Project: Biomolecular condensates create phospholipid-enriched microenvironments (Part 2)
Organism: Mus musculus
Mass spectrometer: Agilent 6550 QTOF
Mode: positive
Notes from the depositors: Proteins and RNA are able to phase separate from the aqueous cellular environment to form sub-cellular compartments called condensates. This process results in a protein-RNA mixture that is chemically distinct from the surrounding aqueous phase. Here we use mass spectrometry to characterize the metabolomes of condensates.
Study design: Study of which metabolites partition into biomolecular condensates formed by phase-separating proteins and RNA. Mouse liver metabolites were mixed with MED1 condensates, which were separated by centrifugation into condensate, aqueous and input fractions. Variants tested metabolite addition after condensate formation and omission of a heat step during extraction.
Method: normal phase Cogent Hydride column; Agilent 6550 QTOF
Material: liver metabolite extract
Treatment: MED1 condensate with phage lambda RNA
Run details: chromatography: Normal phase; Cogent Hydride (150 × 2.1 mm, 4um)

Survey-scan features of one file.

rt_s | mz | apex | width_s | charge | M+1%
36 | 346.0 | 5.9e5 | 7 | 1 | 14
36 | 371.3 | 1.0e5 | 4 | - | -
36 | 691.0 | 8.9e4 | 4 | 1 | 27
36 | 145.0 | 8.6e4 | 3 | - | -
36 | 1007.1 | 5.2e4 | 4 | 1 | 43
36 | 149.0 | 4.8e4 | 42 | - | -
36 | 136.1 | 4.5e4 | 7 | - | -
36 | 147.0 | 3.7e4 | 4 | - | -
37 | 293.1 | 6.7e6 | 41 | - | -
37 | 317.1 | 1.2e6 | 12 | 1 | 12
37 | 650.1 | 3.1e5 | 6 | 1 | 24
37 | 419.1 | 2.2e5 | 15 | 1 | 22
37 | 662.1 | 1.9e5 | 6 | 1 | 25
37 | 609.1 | 1.8e5 | 16 | 1 | 25
37 | 292.1 | 1.6e5 | 4 | - | -
37 | 679.1 | 1.5e5 | 5 | 1 | 26
37 | 295.1 | 1.3e5 | 41 | - | -
37 | 638.1 | 9.9e4 | 16 | 1 | 26
37 | 978.1 | 8.5e4 | 5 | 1 | 40
37 | 342.0 | 8.0e4 | 9 | 1 | 18
37 | 160.1 | 6.4e4 | 41 | - | -
37 | 110.1 | 6.1e4 | 17 | - | -
37 | 353.9 | 5.6e4 | 8 | - | -
37 | 451.1 | 5.6e4 | 15 | 1 | 26
37 | 925.2 | 4.5e4 | 15 | 1 | 38
37 | 954.1 | 4.3e4 | 15 | 1 | 41
37 | 344.0 | 4.2e4 | 7 | - | -
37 | 966.2 | 4.0e4 | 6 | 1 | 40
37 | 633.1 | 3.5e4 | 9 | 1 | 53
39 | 269.2 | 8.6e4 | 15 | 1 | 24
39 | 269.2 | 6.5e4 | 5 | 1 | 31
39 | 283.2 | 5.4e4 | 6 | - | -
39 | 131.1 | 5.4e4 | 5 | - | -
39 | 271.2 | 4.6e4 | 4 | 1 | 25
39 | 243.2 | 3.4e4 | 7 | - | -
40 | 308.1 | 3.2e5 | 23 | 1 | 4
40 | 313.3 | 6.9e4 | 7 | - | -
40 | 299.2 | 6.1e4 | 14 | 1 | 22
40 | 327.3 | 5.8e4 | 16 | 1 | 23
40 | 297.2 | 5.8e4 | 8 | 1 | 28
40 | 382.0 | 4.7e4 | 15 | - | -
40 | 285.2 | 4.6e4 | 6 | - | -
40 | 313.2 | 4.5e4 | 7 | - | -
40 | 299.2 | 4.3e4 | 6 | 1 | 30
40 | 327.3 | 3.9e4 | 6 | 1 | 34
41 | 309.1 | 5.8e4 | 24 | - | -
41 | 325.3 | 4.1e4 | 8 | - | -
43 | 229.1 | 3.7e4 | 16 | - | -
44 | 89.1 | 2.5e5 | 18 | - | -
44 | 131.1 | 6.2e4 | 8 | - | -
45 | 201.1 | 3.8e5 | 16 | 1 | 17
45 | 299.2 | 7.0e4 | 32 | - | -
45 | 257.2 | 4.7e4 | 13 | - | -
45 | 237.1 | 4.4e4 | 41 | 1 | 25
46 | 269.2 | 9.5e4 | 36 | 1 | 22
46 | 343.3 | 3.7e4 | 28 | - | -
47 | 61.0 | 5.7e4 | 17 | - | -
47 | 213.2 | 5.2e4 | 42 | 1 | 22
48 | 307.1 | 2.6e6 | 22 | - | -
48 | 292.1 | 1.7e5 | 37 | - | -
48 | 255.2 | 8.3e4 | 41 | 1 | 22
48 | 313.3 | 8.1e4 | 23 | - | -
48 | 355.3 | 4.5e4 | 19 | - | -
49 | 294.1 | 6.4e5 | 41 | - | -
49 | 327.3 | 6.3e4 | 17 | - | -
49 | 341.3 | 5.5e4 | 35 | - | -
49 | 355.3 | 3.5e4 | 19 | - | -
50 | 255.2 | 7.1e4 | 16 | - | -
50 | 313.2 | 5.1e4 | 16 | - | -
50 | 341.3 | 4.2e4 | 19 | - | -
51 | 327.2 | 5.2e4 | 5 | - | -
51 | 330.3 | 4.0e4 | 17 | - | -
53 | 264.1 | 9.6e4 | 40 | 1 | 15
53 | 491.3 | 8.9e4 | 9 | 1 | 45
54 | 660.3 | 1.1e5 | 12 | 1 | 32
54 | 674.3 | 6.3e4 | 12 | 1 | 35
55 | 646.3 | 1.1e5 | 11 | 1 | 34
55 | 440.3 | 7.0e4 | 9 | 1 | 24
57 | 632.2 | 3.5e4 | 12 | - | -
57 | 438.4 | 3.4e4 | 25 | - | -
58 | 637.3 | 6.2e4 | 13 | 1 | 38
58 | 452.4 | 4.1e4 | 10 | 1 | 44
59 | 654.3 | 1.8e5 | 13 | 1 | 37
59 | 327.2 | 6.0e4 | 7 | - | -
59 | 510.4 | 3.9e4 | 8 | 1 | 35
59 | 482.4 | 3.6e4 | 12 | 1 | 35
60 | 251.0 | 3.2e5 | 8 | - | -
60 | 540.4 | 4.0e4 | 7 | - | -
60 | 468.4 | 3.8e4 | 7 | 1 | 23
60 | 346.3 | 3.3e4 | 28 | 1 | 32
61 | 313.3 | 8.7e4 | 22 | - | -
61 | 492.3 | 7.8e4 | 8 | 1 | 32
61 | 475.3 | 7.7e4 | 10 | 1 | 32
61 | 247.1 | 4.3e4 | 15 | - | -
61 | 369.3 | 3.9e4 | 11 | - | -
61 | 526.4 | 3.5e4 | 8 | 1 | 40
62 | 504.3 | 1.2e6 | 5 | 1 | 31
62 | 487.3 | 2.1e5 | 5 | 1 | 30
62 | 532.4 | 5.9e4 | 8 | 1 | 44
62 | 545.3 | 5.7e4 | 5 | - | -
62 | 329.3 | 4.2e4 | 30 | - | -
62 | 565.3 | 3.9e4 | 5 | - | -
64 | 60.0 | 1.3e5 | 43 | - | -
64 | 346.3 | 3.7e4 | 7 | 1 | 29
65 | 89.1 | 1.4e5 | 16 | - | -
65 | 316.3 | 3.8e4 | 14 | - | -
66 | 609.1 | 6.6e4 | 13 | 1 | 25
66 | 341.3 | 6.0e4 | 17 | - | -
67 | 328.3 | 3.9e4 | 38 | - | -
68 | 415.2 | 1.1e5 | 41 | 1 | 23
68 | 496.3 | 7.8e4 | 7 | 1 | 30
69 | 299.3 | 8.2e4 | 25 | - | -
69 | 297.2 | 7.2e4 | 42 | 1 | 25
69 | 370.3 | 3.8e4 | 42 | - | -
69 | 360.3 | 3.8e4 | 28 | - | -
69 | 260.2 | 3.6e4 | 41 | - | -
69 | 342.3 | 3.6e4 | 39 | - | -
69 | 358.3 | 3.6e4 | 29 | - | -
69 | 209.2 | 3.5e4 | 41 | - | -
70 | 285.2 | 6.7e4 | 42 | 1 | 27
70 | 314.3 | 4.3e4 | 41 | - | -
70 | 346.3 | 3.7e4 | 10 | 1 | 29
70 | 374.3 | 3.5e4 | 36 | 1 | 26
70 | 332.2 | 3.5e4 | 33 | - | -
70 | 383.4 | 3.4e4 | 23 | 1 | 27
71 | 131.1 | 6.3e4 | 28 | - | -
71 | 391.3 | 5.8e4 | 31 | - | -
71 | 246.2 | 4.1e4 | 41 | 1 | 22
71 | 300.3 | 3.8e4 | 23 | - | -
71 | 123.1 | 3.6e4 | 41 | - | -
72 | 327.3 | 7.2e4 | 21 | 1 | 20
72 | 353.2 | 6.5e4 | 41 | 1 | 16
72 | 330.3 | 4.8e4 | 24 | 1 | 21
72 | 311.3 | 4.7e4 | 42 | 1 | 29
72 | 372.3 | 4.1e4 | 42 | 1 | 25
72 | 199.1 | 3.4e4 | 41 | - | -
73 | 269.2 | 1.1e5 | 27 | 1 | 22
73 | 200.1 | 1.0e5 | 18 | - | -
73 | 241.2 | 7.7e4 | 41 | 1 | 26
73 | 227.2 | 7.4e4 | 41 | 1 | 20
73 | 227.2 | 6.8e4 | 41 | 1 | 21
73 | 315.1 | 5.8e4 | 12 | 1 | 26
73 | 301.2 | 5.6e4 | 41 | 1 | 18
73 | 311.3 | 5.5e4 | 41 | 1 | 24
73 | 59.1 | 5.0e4 | 24 | - | -
73 | 243.2 | 4.9e4 | 40 | - | -
73 | 195.1 | 4.3e4 | 41 | - | -
73 | 339.3 | 4.2e4 | 32 | 1 | 25
73 | 286.2 | 3.7e4 | 29 | - | -
73 | 181.1 | 3.4e4 | 12 | - | -
73 | 388.3 | 3.4e4 | 27 | - | -
73 | 356.3 | 3.4e4 | 42 | - | -
74 | 241.2 | 9.8e4 | 41 | 1 | 20
74 | 313.3 | 9.5e4 | 12 | - | -
74 | 255.2 | 9.1e4 | 25 | 1 | 21
74 | 285.2 | 8.9e4 | 39 | - | -
74 | 297.3 | 8.0e4 | 15 | 1 | 28
74 | 283.2 | 7.1e4 | 41 | 1 | 26
74 | 271.2 | 6.9e4 | 41 | - | -
74 | 283.3 | 6.9e4 | 39 | 1 | 26
74 | 341.3 | 6.7e4 | 7 | - | -
74 | 271.2 | 6.4e4 | 40 | - | -
74 | 315.3 | 5.9e4 | 41 | 1 | 25
74 | 257.2 | 5.8e4 | 35 | 1 | 23
74 | 355.3 | 5.7e4 | 23 | 1 | 20
74 | 276.2 | 5.5e4 | 40 | - | -
74 | 213.1 | 5.4e4 | 41 | 1 | 20
74 | 257.2 | 5.4e4 | 30 | 1 | 25
74 | 432.2 | 5.3e4 | 41 | - | -
74 | 325.3 | 5.2e4 | 40 | 1 | 20
74 | 329.3 | 4.9e4 | 13 | 1 | 28
74 | 343.3 | 4.7e4 | 15 | 1 | 28
74 | 371.3 | 4.6e4 | 14 | 1 | 26
74 | 229.1 | 4.5e4 | 41 | - | -
74 | 287.2 | 4.3e4 | 41 | 1 | 19
74 | 338.3 | 4.2e4 | 41 | - | -
74 | 369.3 | 4.2e4 | 7 | 1 | 27
74 | 357.3 | 4.1e4 | 41 | 1 | 32
74 | 243.2 | 3.9e4 | 36 | - | -
74 | 355.3 | 3.8e4 | 23 | 1 | 30
74 | 325.3 | 3.8e4 | 34 | 1 | 28
74 | 344.3 | 3.7e4 | 41 | - | -
74 | 239.2 | 3.7e4 | 41 | 1 | 22
74 | 353.3 | 3.6e4 | 40 | 1 | 29
74 | 318.2 | 3.3e4 | 40 | 1 | 26
75 | 464.3 | 8.9e4 | 8 | 1 | 29
76 | 914.4 | 3.7e4 | 4 | 1 | 54
77 | 869.4 | 2.6e6 | 6 | 1 | 56
77 | 792.6 | 1.6e5 | 7 | - | -
77 | 928.4 | 7.9e4 | 7 | 1 | 36
77 | 901.3 | 5.9e4 | 6 | - | -
77 | 801.6 | 4.8e4 | 8 | 1 | 56
78 | 1177.5 | 5.8e4 | 10 | 1 | 64
79 | 663.5 | 3.3e6 | 7 | 1 | 44
79 | 885.4 | 3.3e6 | 8 | 1 | 55
79 | 902.4 | 9.0e5 | 8 | 1 | 61
79 | 680.5 | 1.9e5 | 7 | 1 | 48
79 | 1345.1 | 1.6e5 | 4 | 1 | 55
79 | 1345.6 | 1.5e5 | 5 | 1 | 29
79 | 1344.6 | 9.1e4 | 5 | - | -
